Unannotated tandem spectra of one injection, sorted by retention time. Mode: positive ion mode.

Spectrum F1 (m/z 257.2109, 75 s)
[54.9650,10]
[56.9341,45]
[68.9940,17]
[80.9300,7]
[83.0161,8]
[85.0640,10]
[91.0770,15]
[92.9550,8]
[94.9471,20]
[99.0800,8]
[104.8990,8]
[108.0000,100]
[109.0410,13]
[113.0720,8]
[122.0500,26]
[122.9961,9]
[131.0451,9]
[132.9271,10]
[136.0871,53]
[141.1100,8]
[142.1690,24]
[159.1031,14]
[174.9891,12]
[183.1000,23]
[196.9520,9]
[210.9700,11]
[229.0821,7]
[239.2310,14]

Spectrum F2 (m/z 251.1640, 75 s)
[54.9100,9]
[57.0210,60]
[58.9901,100]
[59.9720,44]
[81.0171,8]
[89.1030,9]
[94.9701,9]
[95.9360,12]
[99.0290,23]
[101.0010,54]
[111.0910,12]
[120.0050,11]
[121.1340,19]
[139.0050,9]
[140.0400,9]
[140.9671,8]
[148.9811,20]
[149.8981,21]
[151.1361,8]
[152.1170,11]
[191.9101,13]
[192.9721,15]
[196.0690,63]
[210.2180,8]
[224.1270,9]
[228.9341,11]
[234.0610,23]
[235.1201,59]

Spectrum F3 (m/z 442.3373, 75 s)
[56.9351,5]
[58.9670,35]
[88.8930,7]
[99.0140,100]
[99.9951,31]
[101.0860,15]
[101.9520,6]
[109.1230,7]
[174.9640,12]
[214.9790,9]
[220.7850,6]
[229.1510,8]
[231.1511,8]
[233.1340,4]
[246.8310,7]
[251.2131,10]
[260.9320,4]
[268.1910,6]
[273.0461,4]
[301.0780,6]
[324.3760,4]
[352.2270,10]
[352.7701,8]
[353.1960,31]
[389.0550,4]
[401.9350,7]
[424.1680,22]
[425.2610,11]

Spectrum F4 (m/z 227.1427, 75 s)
[54.9831,100]
[57.0230,5]
[68.9810,7]
[72.9810,21]
[81.0991,3]
[83.1171,57]
[85.0160,3]
[95.0930,3]
[97.0860,2]
[107.0830,2]
[109.0500,3]
[121.1130,4]
[123.0670,3]
[149.0460,3]
[209.1210,9]

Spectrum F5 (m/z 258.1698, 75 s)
[56.9650,29]
[68.9821,25]
[81.1170,40]
[82.9860,18]
[85.0530,22]
[85.9210,39]
[93.0610,20]
[99.0720,27]
[100.8621,45]
[105.0520,29]
[111.0611,61]
[119.0930,24]
[120.9941,18]
[128.9351,88]
[135.0011,25]
[141.0220,29]
[156.9880,21]
[158.9460,77]
[166.9720,31]
[175.0000,39]
[185.0740,23]
[187.1680,18]
[203.1921,18]
[213.0320,100]
[215.0830,68]
[217.0670,30]
[231.0261,25]
[240.9161,25]

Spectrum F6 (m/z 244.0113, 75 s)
[54.9780,16]
[57.0050,6]
[69.1000,46]
[73.0640,8]
[83.0700,34]
[85.0410,5]
[94.9420,5]
[97.0620,24]
[98.9691,8]
[109.0090,13]
[111.0200,13]
[112.0070,5]
[113.8610,6]
[115.0900,100]
[119.0110,6]
[125.0950,6]
[129.0141,15]
[131.9291,7]
[134.0741,9]
[141.0630,14]
[147.0591,6]
[151.0480,5]
[159.9781,8]
[161.9731,35]
[175.8981,8]
[189.8961,6]
[210.9671,5]
[218.0940,12]

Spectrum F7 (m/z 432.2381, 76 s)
[68.9220,7]
[72.9460,3]
[89.0520,2]
[91.0690,5]
[98.9450,7]
[111.0860,3]
[119.0470,100]
[128.9870,4]
[132.9661,6]
[135.0660,30]
[146.8711,6]
[154.8360,2]
[188.9800,3]
[208.8320,3]
[213.1460,2]
[326.9390,2]
[344.2830,2]
[359.9330,2]
[362.0440,5]
[414.0951,10]
[415.1860,5]

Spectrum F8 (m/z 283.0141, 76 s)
[54.9451,11]
[88.0270,35]
[142.0141,100]

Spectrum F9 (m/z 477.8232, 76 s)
[125.1370,25]
[132.9821,26]
[149.0000,29]
[221.0511,47]
[225.0890,71]
[227.1381,35]
[229.9370,26]
[238.8760,29]
[240.0391,28]
[241.0281,100]
[266.1201,41]
[282.9880,25]
[287.8730,28]
[294.2460,38]
[297.8120,33]
[298.7830,29]
[300.2171,35]
[301.1271,72]
[354.9910,44]
[355.8871,29]
[372.9430,27]
[373.2600,41]
[392.4150,26]
[405.8121,60]
[418.1220,34]
[434.0970,25]
[441.8451,32]
[453.8310,31]

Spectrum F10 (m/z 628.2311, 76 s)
[72.9810,31]
[167.0930,34]
[201.8751,26]
[221.1451,59]
[221.9041,23]
[222.8470,36]
[223.1510,34]
[225.1680,42]
[227.1430,31]
[227.7840,25]
[239.0020,68]
[240.2051,29]
[241.1221,62]
[242.1030,20]
[296.0810,20]
[296.8970,27]
[297.2450,54]
[298.1590,34]
[298.8640,59]
[299.2710,28]
[300.8981,40]
[302.2140,19]
[355.0141,100]
[356.1281,21]
[356.9531,32]
[371.0090,68]
[372.1940,22]
[558.5330,48]

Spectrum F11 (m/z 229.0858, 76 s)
[54.9390,15]
[56.9340,6]
[67.0280,3]
[69.0201,24]
[71.0230,2]
[72.9890,2]
[83.0810,10]
[88.0490,9]
[93.0300,5]
[95.0650,8]
[97.0700,5]
[100.0551,100]
[100.9640,3]
[105.0860,3]
[107.0820,3]
[108.0551,40]
[109.0450,6]
[110.9670,4]
[114.0610,16]
[115.0510,8]
[118.9841,3]
[123.0520,5]
[140.9880,2]
[144.9660,2]
[147.1661,4]
[150.9961,9]
[159.0001,3]
[183.0620,4]

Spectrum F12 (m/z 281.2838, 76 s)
[56.9700,57]
[58.9710,14]
[68.9300,37]
[71.0981,22]
[73.0691,77]
[81.0111,32]
[85.0830,26]
[91.0570,53]
[95.0720,29]
[97.0500,15]
[105.0091,12]
[109.0570,33]
[111.0101,28]
[123.0751,12]
[135.1190,22]
[137.0830,21]
[146.9491,21]
[148.9910,26]
[150.0410,35]
[150.9841,45]
[165.0231,22]
[170.8930,12]
[207.8901,14]
[263.1920,24]
[265.0100,55]
[266.9611,100]
[267.3020,15]
[268.9340,14]

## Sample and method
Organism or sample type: Homo sapiens
Acquired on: Orbitrap Eclipse
Run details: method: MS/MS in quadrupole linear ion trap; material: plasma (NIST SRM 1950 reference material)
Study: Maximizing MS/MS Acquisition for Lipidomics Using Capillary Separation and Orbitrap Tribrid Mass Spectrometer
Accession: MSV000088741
